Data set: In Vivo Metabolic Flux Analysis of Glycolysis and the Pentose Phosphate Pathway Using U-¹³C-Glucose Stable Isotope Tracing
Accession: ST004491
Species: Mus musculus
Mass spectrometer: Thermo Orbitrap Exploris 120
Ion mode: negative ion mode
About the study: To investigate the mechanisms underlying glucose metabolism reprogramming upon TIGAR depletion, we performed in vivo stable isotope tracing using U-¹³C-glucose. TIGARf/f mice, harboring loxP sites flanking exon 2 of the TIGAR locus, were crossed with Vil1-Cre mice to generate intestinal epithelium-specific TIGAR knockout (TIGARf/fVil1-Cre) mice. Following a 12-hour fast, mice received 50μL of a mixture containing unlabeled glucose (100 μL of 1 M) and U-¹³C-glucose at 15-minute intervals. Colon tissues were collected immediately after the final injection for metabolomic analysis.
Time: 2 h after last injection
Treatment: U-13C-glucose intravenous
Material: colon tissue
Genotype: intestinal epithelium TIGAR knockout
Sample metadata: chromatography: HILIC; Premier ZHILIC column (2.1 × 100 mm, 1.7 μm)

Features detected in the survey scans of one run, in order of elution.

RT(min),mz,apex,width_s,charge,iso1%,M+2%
5.06,131.035,4.9e5,1,1,17,-
5.06,859.216,4.1e5,2,1,38,-
5.06,175.025,2.8e5,3,-,-,-
5.06,881.187,2.6e5,2,1,44,24
5.06,688.126,2.3e5,2,-,-,-
5.07,152.996,1.6e6,3,1,5,-
5.07,467.060,8.8e5,2,1,12,7
5.07,451.074,4.3e5,3,1,22,21
5.07,201.071,4.2e5,2,1,21,14
5.07,362.086,3.6e5,2,1,13,-
5.07,78.958,2.6e5,2,-,-,-
5.07,273.120,2.5e5,3,-,-,-
5.07,171.006,2.3e5,2,-,-,-
5.07,625.257,2.2e5,2,1,37,-
5.07,330.987,1.2e6,4,-,-,-
5.07,112.052,1.1e6,2,-,-,-
5.07,133.014,2.9e5,5,-,-,-
5.07,165.040,2.4e5,5,-,-,-
5.08,288.120,1.2e6,3,1,26,15
5.08,145.014,2.7e5,2,-,-,-
5.08,101.024,5.0e5,2,1,11,-
5.08,71.014,2.6e5,11,-,-,-
5.08,597.191,2.3e5,4,-,-,-
5.09,129.019,9.5e5,2,-,-,-
5.09,134.895,6.3e5,10,-,-,-
5.09,236.977,4.2e5,32,1,20,-
5.09,236.078,3.6e5,2,1,28,-
5.09,116.035,3.3e5,2,-,-,-
5.09,141.017,1.3e6,4,-,-,-
5.09,230.997,1.0e6,2,1,9,5
5.09,192.911,2.3e5,1,-,-,-
5.10,114.934,3.8e5,6,-,-,-
5.10,240.871,2.3e5,7,-,-,-
5.10,117.929,7.2e5,2,1,8,-
5.10,272.883,2.3e5,7,-,-,-
5.10,239.115,2.2e5,4,-,-,-
5.11,195.906,6.2e5,7,-,-,-
5.12,112.052,8.8e5,2,-,-,-
5.12,117.929,6.7e5,5,-,-,-
5.12,176.895,2.2e5,7,-,-,-
5.13,141.017,1.6e6,5,1,5,-
5.14,116.972,2.4e5,5,-,-,-
5.15,236.971,1.6e6,12,-,-,-
5.16,211.929,2.4e5,5,-,-,-
5.16,87.009,3.4e5,1,-,-,-
5.18,195.051,7.3e5,1,-,-,-
5.19,87.009,1.4e6,1,-,-,-
5.19,383.978,2.9e5,2,-,-,-
5.19,203.023,3.3e5,3,-,-,-
5.19,124.007,2.9e5,2,-,-,-
5.20,129.019,1.0e6,1,-,-,-
5.20,334.072,4.3e5,3,1,22,-
5.20,686.100,3.2e5,4,-,-,-
5.20,328.046,2.8e5,4,-,-,-
5.20,328.059,1.3e6,4,-,-,-
5.20,112.052,1.1e6,5,-,-,-
5.20,111.009,1.0e6,1,-,-,-
5.20,344.032,4.6e5,4,-,-,-
5.20,668.131,2.6e5,3,-,-,-
5.20,669.134,3.4e5,2,-,-,-
5.20,651.116,3.1e5,2,-,-,-
5.20,635.129,2.3e5,2,1,49,-
5.21,670.078,1.5e6,3,1,46,16
5.21,635.143,1.0e6,2,1,34,28
5.21,134.047,4.7e5,12,-,-,-
5.21,232.954,4.6e5,4,-,-,-
5.21,310.079,4.1e5,3,-,-,-
5.21,269.079,3.9e5,1,-,-,-
5.21,73.791,3.8e5,2,-,-,-
5.21,193.026,2.6e5,2,-,-,-
5.21,286.986,2.5e5,4,-,-,-
5.21,323.996,2.5e5,4,-,-,-
5.21,307.075,1.5e6,3,-,-,-
5.21,147.030,1.2e6,5,-,-,-
5.21,669.080,1.1e6,3,-,-,-
5.21,160.007,9.1e5,3,-,-,-
5.21,128.035,8.6e5,3,1,13,-
5.21,210.088,5.6e5,2,1,22,-
5.21,76.520,3.6e5,2,-,-,-
5.21,404.007,3.5e5,4,-,-,-
5.21,290.034,3.0e5,4,-,-,-
5.21,572.232,2.4e5,4,-,-,-
5.22,87.009,2.1e6,4,-,-,-
5.22,202.079,2.0e6,4,1,20,-
5.22,195.051,1.4e6,4,-,-,-
5.22,111.009,1.3e6,3,-,-,-
5.22,203.087,1.2e6,3,-,-,-
5.22,363.992,1.1e6,3,1,13,13
5.22,177.034,7.7e5,3,-,-,-
5.22,613.160,7.0e5,2,1,36,19
5.22,201.071,6.5e5,4,1,21,-
5.22,574.156,4.8e5,3,1,36,18
5.22,270.082,4.6e5,3,-,-,-
5.22,307.980,4.5e5,4,-,-,-
5.22,535.151,3.1e5,3,-,-,-
5.22,676.125,2.6e5,3,-,-,-
5.22,74.025,2.4e5,5,-,-,-
5.22,129.019,1.4e6,2,-,-,-
5.22,143.046,9.1e5,3,-,-,-
5.22,161.045,4.0e5,1,-,-,-
5.22,179.046,3.7e5,3,-,-,-
5.22,271.086,2.8e5,2,-,-,-
5.22,305.045,2.2e5,4,-,-,-
5.22,112.012,2.2e5,4,-,-,-
5.23,72.571,7.2e5,2,-,-,-
5.23,709.059,3.7e5,3,-,-,-
5.23,275.099,3.4e5,2,-,-,-
5.23,276.102,2.6e5,4,-,-,-
5.23,1017.142,2.5e5,3,1,71,-
5.23,614.135,1.7e6,2,1,28,12
5.23,134.047,8.6e5,8,1,11,-
5.23,351.072,8.2e5,3,1,39,-
5.23,675.122,6.5e5,3,-,-,-
5.23,658.157,5.6e5,2,1,31,-
5.23,366.997,3.3e5,4,-,-,-
5.23,620.155,2.3e5,2,-,-,-
5.23,711.057,2.2e5,3,1,38,-
5.24,201.025,1.8e6,2,-,-,-
5.24,89.024,1.4e6,1,-,-,-
5.24,349.066,1.1e6,3,-,-,-
5.24,347.053,8.3e5,3,-,-,-
5.24,350.069,7.9e5,3,-,-,-
5.24,168.989,6.3e5,8,-,-,-
5.24,691.095,3.0e5,3,-,-,-
5.24,538.083,6.9e5,2,-,-,-
5.24,85.029,6.7e5,3,-,-,-
5.24,326.990,3.0e5,4,-,-,-
5.24,715.101,2.9e5,2,-,-,-
5.24,443.987,2.9e5,3,-,-,-
5.24,698.135,2.6e5,2,-,-,-
5.24,203.023,2.5e5,4,-,-,-
5.25,462.994,7.2e5,3,-,-,-
5.25,418.002,6.7e5,2,1,21,-
5.25,665.139,6.3e5,2,1,34,12
5.25,710.057,5.2e5,3,-,-,-
5.25,413.081,4.0e5,4,-,-,-
5.25,424.033,3.3e5,3,-,-,-
5.25,428.046,3.0e5,3,-,-,-
5.25,651.142,2.7e5,2,1,33,-
5.25,161.046,1.1e6,2,1,10,9
5.25,461.997,4.9e5,3,-,-,-
5.25,428.059,4.9e5,3,1,22,-
5.25,335.065,3.9e5,3,1,27,-
5.25,216.854,3.8e5,6,-,-,-
5.25,99.045,3.0e5,2,-,-,-
5.25,231.099,2.7e5,2,-,-,-
5.26,201.026,1.6e6,4,-,-,-
5.26,88.040,3.2e5,19,-,-,-
5.26,304.079,1.1e6,6,-,-,-
5.26,245.971,2.4e5,2,-,-,-
5.27,236.971,1.2e6,4,-,-,-
5.27,117.929,3.0e5,3,-,-,-
5.28,178.884,5.2e5,1,-,-,-
5.28,1009.165,3.4e5,3,1,53,19
5.28,335.075,3.3e5,2,-,-,-
5.29,425.081,6.3e5,2,1,17,-
5.29,719.020,4.3e5,2,1,36,20
5.29,969.185,3.3e5,3,1,60,-
5.29,684.084,2.9e5,2,-,-,-
5.29,808.119,1.1e6,3,1,28,15
5.29,129.019,1.0e6,1,-,-,-
5.29,112.052,9.3e5,2,-,-,-
5.29,545.071,7.5e5,3,1,22,12
5.29,141.017,5.9e5,6,-,-,-
5.29,667.119,4.2e5,3,1,26,-
5.29,562.036,2.6e5,2,1,36,-
5.30,544.067,6.2e5,3,-,-,-
5.30,73.567,4.7e5,3,-,-,-
5.30,993.656,3.0e5,2,2,92,-
5.30,227.924,2.5e5,2,-,-,-
5.30,71.014,8.3e5,8,-,-,-
5.30,100.934,1.1e6,1,-,-,-
5.30,211.911,8.2e5,5,-,-,-
5.30,338.989,6.5e5,10,1,30,-
5.30,208.916,3.5e5,2,-,-,-
5.30,652.046,3.2e5,2,-,-,-
5.30,341.999,3.0e5,9,-,-,-
5.31,197.895,1.9e6,2,1,13,-
5.31,198.893,5.3e5,3,-,-,-
5.31,446.142,5.2e5,5,-,-,-
5.31,222.978,4.9e5,2,-,-,-
5.31,168.989,4.8e5,5,-,-,-
5.31,104.062,4.5e5,1,-,-,-
5.31,796.077,4.4e5,2,1,29,-
5.31,253.050,4.3e5,2,-,-,-
5.31,176.890,3.5e5,2,-,-,-
5.31,330.077,3.0e5,2,-,-,-
5.31,943.004,2.6e5,2,-,-,-
5.31,282.945,1.9e6,2,-,-,-
5.31,225.062,1.0e6,4,1,15,-
5.31,194.900,9.3e5,2,-,-,-
5.31,865.074,5.7e5,2,-,-,-
5.31,99.009,4.9e5,11,-,-,-
5.31,184.970,4.2e5,1,-,-,-
5.31,376.927,2.7e5,2,-,-,-
5.31,270.877,2.5e5,3,-,-,-
5.31,831.138,2.5e5,2,-,-,-
5.31,453.102,2.2e5,2,-,-,-
5.32,147.030,1.8e6,4,-,-,-
5.32,195.051,1.7e6,4,1,12,-
5.32,129.019,1.6e6,2,-,-,-
5.32,188.963,1.5e6,2,-,-,-
5.32,89.024,1.5e6,15,-,-,-
5.32,262.985,1.1e6,2,-,-,-
5.32,265.148,1.0e6,6,-,-,-
5.32,261.987,9.4e5,3,-,-,-
5.32,218.067,9.1e5,2,-,-,-
5.32,809.155,8.1e5,2,1,33,21
5.32,866.074,7.1e5,2,1,57,41
5.32,165.040,6.7e5,2,-,-,-
5.32,298.024,6.3e5,10,-,-,-
5.32,179.884,6.2e5,3,-,-,-
5.32,180.900,5.2e5,3,-,-,-
5.32,219.070,3.8e5,2,-,-,-
5.32,282.038,3.6e5,2,-,-,-
5.32,200.057,2.6e5,2,-,-,-
5.32,220.074,2.2e5,1,-,-,-
5.32,87.009,1.9e6,6,-,-,-
5.32,133.014,1.5e6,6,1,18,-
5.32,281.984,8.0e5,2,-,-,-
5.32,101.024,7.4e5,3,-,-,-
5.32,85.029,7.1e5,3,-,-,-
5.32,221.077,4.1e5,2,-,-,-
5.32,244.974,3.3e5,2,-,-,-
5.32,280.020,3.2e5,1,-,-,-
5.32,181.976,2.7e5,1,-,-,-
5.33,245.971,1.9e6,2,-,-,-
5.33,104.063,1.6e6,2,-,-,-
5.33,165.960,1.0e6,3,-,-,-
5.33,315.081,8.7e5,2,-,-,-
5.33,314.956,7.3e5,2,-,-,-
5.33,290.034,6.4e5,4,-,-,-
5.33,227.961,6.2e5,2,-,-,-
5.33,168.028,5.3e5,2,-,-,-
5.33,175.025,4.5e5,4,-,-,-
5.33,105.066,4.3e5,2,-,-,-
5.33,263.982,3.5e5,3,-,-,-
5.33,99.926,3.2e5,2,-,-,-
5.33,139.981,2.7e5,2,-,-,-
5.33,215.961,2.3e5,1,-,-,-
5.33,426.987,1.1e6,3,-,-,-
5.33,279.058,9.8e5,2,-,-,-
5.33,363.038,9.0e5,2,-,-,-
5.33,147.043,6.8e5,2,-,-,-
5.33,620.101,6.6e5,3,-,-,-
5.33,476.011,6.5e5,2,-,-,-
5.33,936.147,6.0e5,2,-,-,-
5.33,407.013,5.2e5,2,-,-,-
5.33,408.976,4.7e5,2,-,-,-
5.33,715.994,4.3e5,2,-,-,-
5.33,342.911,4.1e5,2,-,-,-
5.33,272.732,3.4e5,3,-,-,-
5.33,92.034,3.0e5,24,-,-,-
5.33,735.177,3.0e5,2,-,-,-
5.33,315.022,2.6e5,2,-,-,-
5.34,201.071,1.9e6,3,1,19,13
5.34,112.052,1.2e6,15,-,-,-
5.34,134.036,9.4e5,1,-,-,-
5.34,243.976,7.2e5,3,-,-,-
5.34,165.040,7.0e5,3,-,-,-
5.34,277.052,4.7e5,1,-,-,-
5.34,333.005,2.5e5,3,-,-,-
5.34,477.008,1.3e6,2,1,39,-
5.34,442.073,9.4e5,2,1,24,-
5.34,173.009,9.0e5,3,1,21,-
5.34,307.115,5.4e5,5,-,-,-
5.34,273.343,5.2e5,2,-,-,-
5.34,135.030,4.1e5,6,-,-,-
5.34,83.014,2.9e5,5,-,-,-
5.34,336.942,2.8e5,2,-,-,-
5.34,194.030,2.7e5,4,-,-,-
5.34,272.773,2.6e5,2,-,-,-
5.34,314.019,1.7e6,5,-,-,-
5.34,569.065,1.6e6,2,1,14,-
5.34,78.958,9.3e5,2,-,-,-
5.34,335.003,7.5e5,2,1,35,54
5.34,585.039,7.4e5,2,-,-,-
5.34,751.054,6.4e5,1,-,-,-
5.34,541.118,6.2e5,3,-,-,-
5.34,578.124,3.5e5,4,-,-,-
5.34,256.236,3.4e5,12,-,-,-
5.34,96.970,2.9e5,2,-,-,-
5.35,241.012,1.3e6,3,-,-,-
5.35,336.001,1.1e6,3,-,-,-
5.35,878.046,8.6e5,2,-,-,-
5.35,843.111,7.8e5,2,-,-,-
5.35,112.012,7.4e5,5,-,-,-
5.35,110.984,5.7e5,3,-,-,-
5.35,287.994,3.7e5,6,-,-,-
5.35,990.039,3.1e5,2,-,-,-
5.35,272.736,3.1e5,2,-,-,-
5.35,98.949,2.6e5,5,-,-,-
5.35,737.039,5.2e5,2,1,44,-
5.35,461.995,5.2e5,2,-,-,-
5.35,180.900,3.5e5,2,-,-,-
5.35,606.751,2.4e5,4,-,-,-
5.36,462.993,1.2e6,2,-,-,-
5.36,736.041,4.3e5,1,-,-,-
5.36,608.150,3.9e5,4,-,-,-
5.36,163.025,3.2e5,2,-,-,-
5.36,74.025,2.4e5,6,-,-,-
5.36,194.906,1.6e6,1,-,-,-
5.36,158.939,8.3e5,8,-,-,-
5.36,114.020,5.8e5,4,-,-,-
5.36,428.057,5.3e5,2,1,44,-
5.36,116.007,5.1e5,4,-,-,-
5.36,406.002,2.9e5,4,-,-,-
5.36,444.032,2.6e5,2,-,-,-
5.36,596.032,2.5e5,2,-,-,-
5.36,113.015,2.5e5,5,-,-,-
5.36,450.941,2.4e5,1,-,-,-
5.37,288.888,1.6e6,3,-,-,-
5.37,125.965,7.7e5,1,-,-,-
5.37,193.026,6.0e5,2,-,-,-
5.37,293.179,3.0e5,2,-,-,-
5.37,595.033,2.7e5,1,-,-,-
5.37,247.971,2.0e6,5,1,18,44
5.37,134.037,1.5e6,4,-,-,-
5.37,320.987,1.3e6,3,1,28,34
5.37,115.921,1.2e6,1,-,-,-
5.37,89.044,1.1e6,2,-,-,-
5.37,75.009,9.9e5,4,-,-,-
5.37,231.956,6.3e5,3,-,-,-
5.37,135.040,4.7e5,2,-,-,-
5.37,101.934,3.6e5,2,-,-,-
5.37,134.018,2.4e5,3,-,-,-
5.38,321.985,1.4e6,3,1,31,12
5.38,125.965,1.2e6,2,1,14,-
5.38,143.976,1.2e6,3,1,13,-
5.38,231.062,1.1e6,2,-,-,-
5.38,99.926,4.4e5,3,-,-,-
5.38,84.939,3.4e5,3,-,-,-
5.38,287.050,5.3e5,3,1,29,-
5.38,343.967,3.0e5,3,1,36,-
5.38,269.088,2.2e5,2,-,-,-
5.38,193.035,2.2e5,6,-,-,-
5.39,115.921,1.1e6,1,-,-,-
5.39,89.044,6.5e5,2,-,-,-
5.39,342.969,2.3e5,3,-,-,-
5.39,228.945,2.6e5,5,-,-,-
5.39,272.883,3.8e5,6,-,-,-
5.39,117.929,3.6e5,2,-,-,-
5.40,134.895,5.8e5,3,-,-,-
5.40,243.062,4.4e5,2,1,14,-
5.40,265.083,3.6e5,3,1,10,-
5.41,134.895,5.7e5,2,-,-,-
5.42,133.034,8.8e5,2,-,-,-
5.42,200.056,5.9e5,2,1,20,13
5.43,117.929,3.9e5,1,-,-,-
5.44,105.019,2.4e5,2,-,-,-
5.44,382.995,2.3e5,2,1,16,-
5.44,191.020,8.6e5,2,-,-,-
5.44,647.065,5.6e5,2,1,24,12
5.44,401.006,3.4e5,2,1,11,-
5.44,439.967,3.0e5,3,-,-,-
5.44,326.039,2.8e5,2,-,-,-
5.44,328.046,2.4e5,3,-,-,-
5.44,327.042,2.4e5,2,-,-,-
5.45,188.056,1.1e6,2,1,19,12
5.45,253.050,4.0e5,2,1,18,-
5.45,287.982,3.6e5,2,1,13,-
5.45,345.010,3.5e5,3,-,-,-
5.45,333.059,3.3e5,2,1,12,-
5.45,438.969,2.2e5,3,-,-,-
5.46,175.044,5.4e5,1,-,-,-
5.46,114.020,5.1e5,1,-,-,-
5.46,239.034,3.5e5,3,1,11,-
5.46,156.030,4.6e5,1,-,-,-
5.47,217.003,4.3e5,12,-,-,-
5.48,130.051,2.2e6,1,1,15,10
5.48,132.030,7.9e5,1,-,-,-
5.48,146.046,3.2e5,4,-,-,-
5.48,156.030,1.0e6,1,1,12,10
5.48,160.061,2.5e5,1,-,-,-
5.48,177.051,9.1e5,2,-,-,-
5.48,178.054,4.1e5,2,-,-,-
5.49,112.040,3.0e5,2,1,15,-
5.49,274.966,2.8e5,2,-,-,-
5.49,156.030,1.0e6,1,1,12,10
5.49,190.986,2.6e5,20,-,-,-
5.49,114.934,2.4e5,7,-,-,-
5.50,141.017,8.9e5,10,1,6,-
5.50,160.062,5.0e5,2,1,9,-
5.50,168.989,4.2e5,2,-,-,-
5.51,382.100,3.2e5,2,1,32,16
5.51,240.871,2.6e5,9,-,-,-
5.51,117.929,6.1e5,6,-,-,-
5.52,195.906,7.9e5,4,1,11,-
5.52,192.911,2.9e5,11,-,-,-
5.52,236.971,1.4e6,13,-,-,-
5.52,114.934,2.6e5,2,-,-,-
5.53,191.984,6.1e5,13,-,-,-
5.53,176.895,2.3e5,11,-,-,-
5.53,333.059,2.5e5,2,-,-,-
5.53,111.020,2.5e5,2,-,-,-
5.53,323.146,2.2e5,11,1,15,-
5.54,78.959,1.3e6,1,-,-,-
5.54,134.895,6.7e5,5,-,-,-
5.54,200.950,6.1e5,2,1,18,-
5.54,102.028,5.6e5,2,-,-,-
